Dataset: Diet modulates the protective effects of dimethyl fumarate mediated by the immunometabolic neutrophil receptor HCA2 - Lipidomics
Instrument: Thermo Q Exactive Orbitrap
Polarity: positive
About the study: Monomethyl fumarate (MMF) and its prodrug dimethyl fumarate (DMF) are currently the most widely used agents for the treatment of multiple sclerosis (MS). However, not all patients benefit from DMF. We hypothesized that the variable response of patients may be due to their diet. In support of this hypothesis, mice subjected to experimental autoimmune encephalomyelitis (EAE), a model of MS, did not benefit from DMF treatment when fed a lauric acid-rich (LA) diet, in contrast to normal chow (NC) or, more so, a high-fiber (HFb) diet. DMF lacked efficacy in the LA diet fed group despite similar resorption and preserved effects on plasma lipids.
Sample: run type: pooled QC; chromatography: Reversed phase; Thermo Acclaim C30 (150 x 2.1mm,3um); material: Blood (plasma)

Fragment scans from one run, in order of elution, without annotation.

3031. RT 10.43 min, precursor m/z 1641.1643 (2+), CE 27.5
623.503 52
624.506 35
651.542 9
673.519 100
674.523 56
747.497 32
748.501 16
756.558 9
797.510 65
798.514 35
806.567 31
807.570 24
856.584 55
857.590 30

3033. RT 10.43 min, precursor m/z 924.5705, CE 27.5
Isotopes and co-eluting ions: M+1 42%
86.097 26
91.953 10
146.982 38
513.238 3
651.536 10
673.401 2
673.519 100
673.641 2
797.512 30
856.587 10

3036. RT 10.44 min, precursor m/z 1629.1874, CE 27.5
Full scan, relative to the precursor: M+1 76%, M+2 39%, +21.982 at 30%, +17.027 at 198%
125.000 6
146.982 17
184.074 100
185.077 5
198.090 5
573.487 6
611.507 7
623.510 5
649.524 6
673.519 39
674.522 15
797.520 10
856.585 6
857.606 7

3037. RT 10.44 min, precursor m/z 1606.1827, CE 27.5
125.000 3
146.982 5
184.074 100
185.078 3
198.090 3
209.550 2
347.726 2
494.264 3
548.714 2
673.526 6
738.904 3
772.591 3
834.621 3
855.394 3

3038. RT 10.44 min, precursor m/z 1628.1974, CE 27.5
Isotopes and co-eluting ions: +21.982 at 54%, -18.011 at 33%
146.982 14
184.074 100
198.091 5
570.527 6
611.500 7
623.502 5
649.524 6
650.528 5
673.521 36
674.525 6
797.506 17
798.518 5
856.589 14
1173.478 5

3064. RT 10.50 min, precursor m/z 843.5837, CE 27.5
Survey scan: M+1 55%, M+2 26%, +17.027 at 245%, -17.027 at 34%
62.955 25
86.097 34
91.948 36
91.953 100
146.982 47
181.019 28
184.075 36
420.798 30

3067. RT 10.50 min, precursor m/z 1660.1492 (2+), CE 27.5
519.711 34
649.511 31
673.522 94
674.526 44
697.484 34
723.498 30
782.571 42
797.512 56
834.606 100
856.587 69
857.591 40
1750.951 29
1766.203 30
3218.446 34

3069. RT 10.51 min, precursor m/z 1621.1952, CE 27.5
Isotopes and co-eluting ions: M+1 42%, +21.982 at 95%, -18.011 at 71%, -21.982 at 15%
125.000 3
146.982 12
154.182 2
184.074 100
185.077 8
198.089 4
258.906 3
273.899 3
281.529 3
368.109 3
454.952 3
599.500 4
673.520 5
794.581 4

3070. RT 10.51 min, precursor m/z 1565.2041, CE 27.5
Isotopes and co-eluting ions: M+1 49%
125.000 4
146.982 12
184.074 100
188.042 3
200.285 3
237.941 4
251.889 3
353.968 4
599.508 7
627.273 4
673.525 6
724.503 5

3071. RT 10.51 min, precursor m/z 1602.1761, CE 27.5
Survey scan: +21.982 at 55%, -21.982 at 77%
144.000 7
146.982 39
172.215 9
184.074 100
198.090 15
216.566 10
329.407 11
530.101 12
570.524 14
577.523 16
599.502 19
617.491 12
673.522 27
674.522 14

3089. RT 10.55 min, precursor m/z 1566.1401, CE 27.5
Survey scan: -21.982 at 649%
146.982 73
184.074 100
573.488 19
577.524 26
599.505 68
623.506 62
673.519 16
723.502 36
747.494 19
782.568 38
797.518 20
806.568 17
1092.387 16
1512.809 14

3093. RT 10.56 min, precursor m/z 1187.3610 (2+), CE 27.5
573.489 31
577.523 48
599.503 100
600.509 29
649.519 76
673.520 52
674.526 25
697.475 27
723.500 89
773.511 36
782.570 87
797.513 40
1451.881 25
2167.691 26

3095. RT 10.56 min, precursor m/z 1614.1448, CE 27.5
146.983 79
184.074 67
396.697 17
578.528 19
599.502 100
600.509 34
673.518 72
674.528 30
712.158 21
723.503 46
724.507 24
782.576 67
783.579 30
1156.129 21

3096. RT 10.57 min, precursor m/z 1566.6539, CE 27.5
146.982 88
184.074 100
577.524 34
599.505 69
600.510 15
623.506 43
673.528 26
697.485 15
723.498 51
724.504 16
747.504 19
756.556 16
782.568 38
797.522 15

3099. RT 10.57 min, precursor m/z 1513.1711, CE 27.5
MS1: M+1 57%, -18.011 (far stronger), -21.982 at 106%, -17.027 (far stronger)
125.000 5
146.983 14
184.074 100
253.719 5
329.950 5
406.216 5
570.523 15
583.200 5
599.499 10
694.513 15
848.687 7
895.580 5
926.927 6
1187.092 6

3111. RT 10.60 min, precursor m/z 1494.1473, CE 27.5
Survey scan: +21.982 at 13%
125.000 3
184.074 100
734.571 2
760.590 2

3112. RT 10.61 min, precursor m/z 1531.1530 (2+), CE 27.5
478.331 11
504.346 20
577.519 29
578.523 12
599.503 66
600.505 30
723.496 69
724.499 25
760.587 48
761.589 22
774.606 9
782.570 100
783.572 52
784.578 10

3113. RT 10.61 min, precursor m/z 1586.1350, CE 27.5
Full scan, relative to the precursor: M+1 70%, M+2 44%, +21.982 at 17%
125.000 3
146.982 3
184.074 100
599.509 4
760.591 3

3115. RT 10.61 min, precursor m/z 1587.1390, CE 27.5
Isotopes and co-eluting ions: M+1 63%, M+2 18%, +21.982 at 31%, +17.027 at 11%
125.000 3
146.982 2
184.074 100
185.078 5
761.591 2
782.565 2

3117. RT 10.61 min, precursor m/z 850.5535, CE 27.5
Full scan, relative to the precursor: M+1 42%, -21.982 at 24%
86.097 32
91.950 26
91.956 9
116.960 4
121.124 4
146.982 100
184.074 26
404.293 4
533.256 4
577.521 22
599.503 69
723.496 27
757.587 5
782.567 24

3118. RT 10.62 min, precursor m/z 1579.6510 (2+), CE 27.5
577.524 29
578.530 10
599.503 79
673.518 41
723.492 70
724.501 16
782.568 100
783.576 23
797.518 17
856.589 33
1597.897 11
2691.549 11
2731.204 10
2881.790 14

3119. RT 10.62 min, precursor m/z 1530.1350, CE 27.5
146.982 25
184.074 100
185.078 3
551.506 4
573.483 4
577.519 5
578.518 4
599.504 16
600.502 6
723.494 9
724.496 5
756.548 3
782.572 11
783.568 5

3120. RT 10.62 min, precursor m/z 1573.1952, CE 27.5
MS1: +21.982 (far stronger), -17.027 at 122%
125.000 3
146.982 6
184.074 100
185.078 13
197.450 2
198.090 4
266.795 2
320.609 2
504.348 3
522.038 2
577.522 4
599.509 7
672.133 3

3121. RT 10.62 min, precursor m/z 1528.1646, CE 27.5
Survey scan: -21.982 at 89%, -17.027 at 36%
117.334 3
120.707 3
129.602 3
146.982 6
173.954 3
184.074 100
198.354 3
282.920 3
356.119 3
571.804 3
599.503 6
782.571 4
976.747 3

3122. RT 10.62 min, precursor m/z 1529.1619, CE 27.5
111.840 4
146.982 20
149.030 4
184.074 100
198.090 6
219.959 4
455.333 4
577.515 6
599.505 19
600.508 5
723.494 10
782.566 9
1086.527 4
1262.891 4

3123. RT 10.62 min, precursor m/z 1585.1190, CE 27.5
146.982 13
184.074 100
185.077 11
215.501 7
246.994 8
524.999 9
537.775 11
577.516 10
599.507 17
600.506 9
690.530 11
723.487 14
782.566 13
935.058 11

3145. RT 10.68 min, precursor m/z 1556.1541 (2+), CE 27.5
577.523 23
578.522 14
599.504 87
600.506 34
603.537 11
625.520 22
626.520 14
723.497 70
724.502 23
749.508 18
782.571 100
783.573 47
808.587 31
809.589 15

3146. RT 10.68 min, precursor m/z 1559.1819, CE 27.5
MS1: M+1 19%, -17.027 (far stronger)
125.000 3
146.982 4
162.956 5
184.074 100
185.077 6
198.089 2
400.894 3
484.595 3
504.350 3
568.376 3
599.509 3
607.870 3
739.469 4
760.585 3

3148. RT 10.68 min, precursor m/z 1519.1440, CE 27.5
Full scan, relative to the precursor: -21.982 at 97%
125.000 3
184.074 100
198.090 2
760.588 4

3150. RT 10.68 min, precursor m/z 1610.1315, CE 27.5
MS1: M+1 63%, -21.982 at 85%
146.982 87
184.074 50
483.069 18
507.503 26
509.777 15
577.522 36
599.504 90
723.497 66
782.567 100
983.441 21
1058.365 18
1337.162 17
1378.633 17
1599.473 27

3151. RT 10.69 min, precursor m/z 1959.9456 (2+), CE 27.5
577.523 17
578.526 11
599.503 79
600.509 23
673.521 14
723.496 51
724.500 20
725.509 8
782.569 100
783.572 48
784.577 9
797.512 15
856.584 18
1543.140 8

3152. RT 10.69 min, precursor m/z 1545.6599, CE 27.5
146.982 12
184.074 100
198.090 3
578.522 3
599.502 6
600.506 7
601.509 5
723.494 3
724.498 4
725.505 3
760.592 3
782.569 3
783.577 4
784.574 4

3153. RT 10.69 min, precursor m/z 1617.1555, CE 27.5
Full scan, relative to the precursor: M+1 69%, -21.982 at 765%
146.982 71
194.648 22
213.246 21
246.610 24
337.584 23
415.938 26
599.505 76
673.521 100
674.524 51
782.568 49
1346.043 36

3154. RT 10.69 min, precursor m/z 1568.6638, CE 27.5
146.982 100
184.074 71
198.090 10
467.256 8
577.523 27
599.503 85
600.509 13
603.539 22
625.519 73
723.499 41
749.512 34
782.571 45
783.575 10
808.584 38

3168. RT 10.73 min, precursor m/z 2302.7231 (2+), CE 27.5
577.521 13
578.529 3
599.503 47
600.507 9
723.496 49
724.499 10
774.606 4
782.570 100
783.574 26
1542.153 10
1543.150 6

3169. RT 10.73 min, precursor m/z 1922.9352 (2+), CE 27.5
467.256 2
577.521 16
578.526 4
599.503 57
600.507 16
723.496 57
724.500 16
774.604 4
782.570 100
783.573 33
784.573 4
1542.149 7
1543.166 5

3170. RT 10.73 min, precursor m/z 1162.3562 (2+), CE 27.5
198.090 3
467.258 4
577.521 33
578.525 9
599.503 100
600.506 27
723.496 70
724.500 22
782.570 95
783.573 34

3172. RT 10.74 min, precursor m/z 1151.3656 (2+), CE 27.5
184.074 100
331.591 6
449.258 6
486.205 6
504.346 7
517.353 6
577.521 7
587.923 6
599.505 23
600.503 9
723.493 15
724.503 8
760.593 11
782.568 28

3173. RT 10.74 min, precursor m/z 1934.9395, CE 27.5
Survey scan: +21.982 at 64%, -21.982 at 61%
146.982 64
184.074 18
198.090 22
577.520 35
599.503 100
600.509 18
625.517 22
723.498 73
724.502 11
749.516 18
782.570 91
782.704 7
783.576 18
808.583 16

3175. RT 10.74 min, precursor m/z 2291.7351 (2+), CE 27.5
577.518 14
599.503 30
600.509 14
723.498 53
724.503 19
760.589 30
761.590 10
782.571 100
783.576 40
977.383 7
1015.022 6
1542.170 13
2377.396 8
3525.638 9

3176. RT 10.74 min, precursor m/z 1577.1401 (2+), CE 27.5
507.662 5
569.475 4
577.519 23
578.526 10
599.502 60
600.506 18
723.495 49
724.495 19
782.571 100
783.575 39
784.575 7
1543.142 6
1747.006 4
2460.923 6

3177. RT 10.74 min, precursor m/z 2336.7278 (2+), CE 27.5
507.688 7
562.702 6
577.523 15
599.502 48
600.510 23
723.495 59
724.499 13
782.569 100
783.572 37
784.570 8
1294.142 8
1542.128 11
1718.698 8
2189.526 8

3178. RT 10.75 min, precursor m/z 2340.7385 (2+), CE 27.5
577.521 8
599.504 52
600.511 19
625.516 12
723.495 55
724.500 19
725.510 8
749.512 11
782.569 100
783.572 40
784.581 7
808.591 15
3462.751 8
3813.172 8

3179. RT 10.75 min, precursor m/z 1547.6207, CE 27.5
125.000 3
184.074 100
185.077 6

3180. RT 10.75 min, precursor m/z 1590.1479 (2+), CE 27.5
577.525 17
599.504 57
600.509 32
625.521 21
626.529 10
723.497 54
724.496 28
749.511 21
750.523 8
782.568 100
783.576 44
784.571 8
808.589 23
809.589 12

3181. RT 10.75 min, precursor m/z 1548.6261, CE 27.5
125.000 3
184.074 100
185.078 11
186.079 2
198.089 2

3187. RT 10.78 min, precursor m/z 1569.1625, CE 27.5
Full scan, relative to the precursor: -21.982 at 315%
146.982 100
184.074 41
577.520 22
599.503 55
600.506 33
625.519 56
626.521 30
723.498 31
724.501 22
749.512 23
750.515 19
782.570 31
783.573 26
808.584 23

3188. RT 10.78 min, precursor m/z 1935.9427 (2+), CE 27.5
577.521 17
578.527 5
599.503 58
600.509 14
603.541 5
625.518 14
626.523 5
723.496 57
724.499 16
749.513 14
782.570 100
783.572 32
808.583 21
809.589 9

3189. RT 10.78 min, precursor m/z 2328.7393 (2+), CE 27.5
577.521 14
599.504 48
600.505 15
625.518 16
723.496 53
724.500 17
749.513 13
782.570 100
783.573 33
808.584 26
809.594 9
832.587 8
1542.149 6
1543.160 6

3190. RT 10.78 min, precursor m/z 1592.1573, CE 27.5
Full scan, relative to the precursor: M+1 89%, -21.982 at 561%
146.982 60
184.074 12
198.089 7
577.523 20
599.503 58
627.538 6
649.520 100
723.495 42
773.513 35
782.569 31
832.587 29
833.843 4
922.267 4
1479.541 4

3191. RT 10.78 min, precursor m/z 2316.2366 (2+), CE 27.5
577.523 10
578.526 6
599.504 45
600.512 16
625.521 10
723.496 51
724.501 19
749.511 12
782.570 100
783.573 30
808.586 22
809.597 8
1542.163 7
1543.163 8

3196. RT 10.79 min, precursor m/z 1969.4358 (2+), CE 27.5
577.519 14
599.509 48
600.509 16
625.527 13
723.497 55
724.505 14
749.518 12
782.567 100
783.575 35
808.586 23
1144.458 12
2062.017 12
2646.927 12
3596.344 13

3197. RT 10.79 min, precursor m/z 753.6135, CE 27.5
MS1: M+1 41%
86.097 3
91.950 5
184.074 100

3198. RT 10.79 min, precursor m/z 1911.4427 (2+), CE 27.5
273.132 21
300.943 22
334.564 34
370.596 26
484.847 28
599.504 83
686.980 31
723.500 59
735.382 28
782.571 100
1425.561 38

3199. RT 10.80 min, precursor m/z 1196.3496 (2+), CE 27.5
228.174 11
303.441 13
393.984 14
445.875 12
480.193 16
498.268 16
599.503 67
600.513 24
613.737 17
679.544 24
690.483 19
723.499 57
782.573 100
783.577 39

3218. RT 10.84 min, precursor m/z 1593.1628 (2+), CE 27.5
577.524 14
578.527 9
599.503 58
600.504 29
649.518 100
650.522 58
723.496 53
724.500 30
773.512 58
774.514 40
782.569 74
783.573 46
832.586 61
833.588 51

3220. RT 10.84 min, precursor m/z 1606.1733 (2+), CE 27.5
599.504 26
625.519 16
649.519 100
650.521 30
723.493 20
749.512 15
750.516 10
773.512 63
774.518 18
782.574 27
808.583 23
810.604 19
832.587 79
833.584 24

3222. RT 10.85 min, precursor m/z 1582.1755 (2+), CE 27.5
577.520 28
599.505 94
600.511 36
649.521 100
650.519 34
723.497 51
760.592 52
773.509 67
774.510 24
782.571 91
783.569 32
810.603 47
832.582 84
833.584 45

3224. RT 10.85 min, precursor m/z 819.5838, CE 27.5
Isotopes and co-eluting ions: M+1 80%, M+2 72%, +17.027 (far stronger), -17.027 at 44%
60.074 13
76.017 14
91.947 35
91.954 100
97.022 14
163.965 15
184.074 52
745.547 17

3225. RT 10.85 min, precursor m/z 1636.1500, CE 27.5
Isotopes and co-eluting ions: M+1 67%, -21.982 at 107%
146.982 29
184.073 100
198.089 28
323.110 16
340.311 18
341.307 19
507.505 33
507.704 27
526.334 31
587.839 19
598.569 21
649.523 59
650.525 45
774.510 25

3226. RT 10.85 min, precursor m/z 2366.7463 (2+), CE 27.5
599.507 50
600.511 34
649.519 71
650.526 38
723.502 59
773.513 49
782.569 100
783.574 38
808.587 28
832.589 65
833.599 30
2110.303 29
2565.660 29
3485.911 37

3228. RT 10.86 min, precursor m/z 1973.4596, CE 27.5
146.981 70
184.074 62
507.664 44
577.519 29
599.507 64
649.516 100
650.522 51
723.497 70
773.512 81
774.517 39
782.571 55
783.573 36
832.591 49
1599.190 30

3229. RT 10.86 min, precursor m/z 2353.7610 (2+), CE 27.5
504.245 29
599.503 72
600.516 33
649.523 51
704.238 29
723.501 42
773.513 38
782.576 100
783.571 59
832.584 89
1652.661 37
2386.207 34
2387.526 38
2586.180 43

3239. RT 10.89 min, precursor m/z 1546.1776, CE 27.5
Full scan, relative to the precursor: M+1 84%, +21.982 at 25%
184.074 100
760.590 3
786.611 2

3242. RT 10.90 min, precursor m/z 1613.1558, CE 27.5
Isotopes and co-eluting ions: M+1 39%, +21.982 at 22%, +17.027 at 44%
125.000 5
184.074 100
185.077 6
507.432 2
507.501 2
810.602 2
811.604 2
1253.379 2
1594.362 2

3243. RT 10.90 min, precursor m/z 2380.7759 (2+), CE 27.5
649.521 22
650.527 21
743.641 19
760.590 47
761.600 20
772.098 20
782.577 19
810.606 100
811.603 23
1032.451 18
1213.798 18
1254.275 22
3488.393 24
4441.773 26

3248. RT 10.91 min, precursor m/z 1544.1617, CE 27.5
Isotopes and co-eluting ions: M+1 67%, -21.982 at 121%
131.593 3
184.074 100
225.767 3
740.844 4
841.009 5
908.371 5
1197.512 5

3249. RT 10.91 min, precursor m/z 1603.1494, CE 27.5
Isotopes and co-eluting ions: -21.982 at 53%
125.000 5
128.784 2
184.074 100
184.099 3
185.077 7
265.349 2
266.668 2
280.430 2
343.769 2
492.054 3
807.082 4
1071.826 4
1319.550 4
1392.825 4

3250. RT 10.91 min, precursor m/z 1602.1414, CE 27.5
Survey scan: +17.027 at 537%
125.000 4
184.074 100
184.099 2
507.450 4
649.515 3
1599.137 3
1599.716 5

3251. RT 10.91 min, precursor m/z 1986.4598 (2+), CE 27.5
399.480 18
599.505 32
649.519 82
650.519 28
723.492 28
769.528 22
773.509 41
782.573 49
832.583 100
1132.273 21
3210.969 26

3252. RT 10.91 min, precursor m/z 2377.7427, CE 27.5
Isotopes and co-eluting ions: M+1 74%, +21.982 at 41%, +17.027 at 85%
184.074 100
243.342 40
384.667 31
471.972 31
599.507 34
611.630 32
645.135 43
649.520 71
653.395 34
733.365 33
752.775 35
782.566 43
989.701 42
1793.109 45

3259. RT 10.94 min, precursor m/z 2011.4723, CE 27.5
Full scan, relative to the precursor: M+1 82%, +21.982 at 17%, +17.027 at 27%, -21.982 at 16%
146.982 30
184.074 100
198.090 11
599.507 14
625.520 10
627.540 6
649.520 86
650.523 25
723.502 8
773.510 37
774.517 11
782.569 12
832.583 30
833.597 10

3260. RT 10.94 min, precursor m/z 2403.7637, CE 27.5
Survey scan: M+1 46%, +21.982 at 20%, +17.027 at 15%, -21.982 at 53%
184.074 45
198.089 21
599.502 32
600.509 16
627.537 8
649.519 100
650.522 44
723.496 26
724.503 9
773.512 47
774.516 22
782.572 22
832.582 50
833.586 21

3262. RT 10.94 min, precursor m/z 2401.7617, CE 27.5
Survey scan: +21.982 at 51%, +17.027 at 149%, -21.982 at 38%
170.706 9
184.074 100
198.090 19
203.029 10
274.827 13
339.464 13
485.310 15
599.508 18
649.518 97
773.508 44
782.569 18
832.600 30
1692.346 20

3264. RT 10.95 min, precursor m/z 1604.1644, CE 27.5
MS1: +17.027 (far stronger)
125.000 4
162.209 2
184.074 100
185.078 3
198.088 2
202.424 2
395.352 3
436.393 4
512.071 3
547.954 3
1526.697 4

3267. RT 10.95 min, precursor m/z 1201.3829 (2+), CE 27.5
180.114 16
184.074 100
188.681 16
198.089 17
507.507 28
599.507 37
627.538 25
649.516 49
773.524 24
809.590 28
812.333 24
983.587 26
1121.356 27
1766.886 38

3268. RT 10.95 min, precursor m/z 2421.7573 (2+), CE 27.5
628.542 26
649.524 100
650.524 50
773.516 92
774.517 35
810.604 74
811.610 25
832.588 79
833.592 72
834.577 27
1599.564 36

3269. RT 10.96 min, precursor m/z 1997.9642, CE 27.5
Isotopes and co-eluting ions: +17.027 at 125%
146.982 37
184.074 66
483.027 13
577.516 14
599.502 37
600.501 14
649.520 100
650.527 40
723.505 17
773.517 38
774.519 17
782.573 18
832.589 38
946.464 13

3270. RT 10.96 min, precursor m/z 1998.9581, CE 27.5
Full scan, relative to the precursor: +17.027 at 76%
146.982 42
184.074 82
198.090 17
507.445 15
507.512 15
599.505 17
600.511 17
649.519 100
650.525 49
773.513 39
782.572 26
809.581 16
832.588 38
833.598 14

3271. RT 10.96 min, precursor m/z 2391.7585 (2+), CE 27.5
443.009 28
649.520 78
650.523 40
773.513 68
782.568 62
832.593 100
1073.847 41
2237.376 46
3626.519 48
3649.896 46
4280.316 48

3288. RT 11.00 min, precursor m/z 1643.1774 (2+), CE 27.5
341.306 4
489.239 3
627.536 8
628.538 4
649.519 100
650.522 51
773.512 57
774.514 33
775.515 2
832.585 63
833.589 40
834.593 2
1643.155 2

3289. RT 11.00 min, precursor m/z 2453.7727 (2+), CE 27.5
627.535 7
628.545 3
649.519 100
650.522 41
651.525 5
773.512 71
774.515 30
775.517 6
824.617 5
832.585 100
833.589 47
834.595 10
1642.171 7
1643.186 9

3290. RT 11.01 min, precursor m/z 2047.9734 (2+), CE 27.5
341.306 4
489.239 3
627.537 7
649.519 100
650.523 30
651.526 3
773.512 62
774.515 17
824.624 3
832.586 91
833.589 27
834.595 4
1642.193 6
1643.200 3

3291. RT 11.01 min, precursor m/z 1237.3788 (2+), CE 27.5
198.090 2
341.307 4
489.238 4
627.535 7
628.539 2
649.519 100
650.522 31
773.512 45
774.515 16
832.586 43
833.589 17

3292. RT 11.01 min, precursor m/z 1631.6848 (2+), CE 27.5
526.332 10
625.517 11
627.535 9
649.519 100
650.523 35
749.511 7
773.512 66
774.513 27
808.585 10
809.589 6
810.602 28
832.586 83
833.589 30
834.588 7

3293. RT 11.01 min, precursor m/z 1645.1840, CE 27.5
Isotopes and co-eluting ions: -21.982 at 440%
146.982 34
184.074 100
628.544 6
649.518 55
650.522 76
651.526 47
652.530 14
773.512 19
774.515 27
775.518 17
776.526 7
832.586 9
833.592 17
834.586 16

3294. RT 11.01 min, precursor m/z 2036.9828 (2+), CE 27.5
625.516 8
627.539 9
649.519 100
650.523 43
651.524 7
749.509 8
773.511 67
774.515 33
775.518 7
808.585 14
810.602 19
832.586 88
833.589 45
834.594 10

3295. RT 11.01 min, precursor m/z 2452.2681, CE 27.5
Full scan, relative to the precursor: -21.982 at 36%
184.074 7
198.089 6
341.307 4
507.561 3
627.534 8
649.519 100
650.521 17
773.512 46
774.517 7
832.586 44
832.735 3
833.597 7
1728.933 2

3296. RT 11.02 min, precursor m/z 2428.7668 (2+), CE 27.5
599.500 11
627.540 8
649.519 96
650.523 38
723.501 10
773.512 67
774.515 27
775.518 7
782.568 19
783.574 8
808.586 10
832.585 100
833.587 44
834.597 10

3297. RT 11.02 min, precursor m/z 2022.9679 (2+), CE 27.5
341.308 4
599.506 12
627.534 7
649.519 100
650.524 28
723.495 13
773.513 55
774.517 19
782.570 23
783.573 5
824.622 4
832.586 86
833.587 29
1642.167 4

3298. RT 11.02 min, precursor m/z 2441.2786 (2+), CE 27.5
625.521 10
627.537 7
649.519 91
650.522 31
651.529 6
749.514 8
773.512 68
774.516 25
808.592 12
824.612 5
832.585 100
833.587 41
834.596 8
1642.168 5
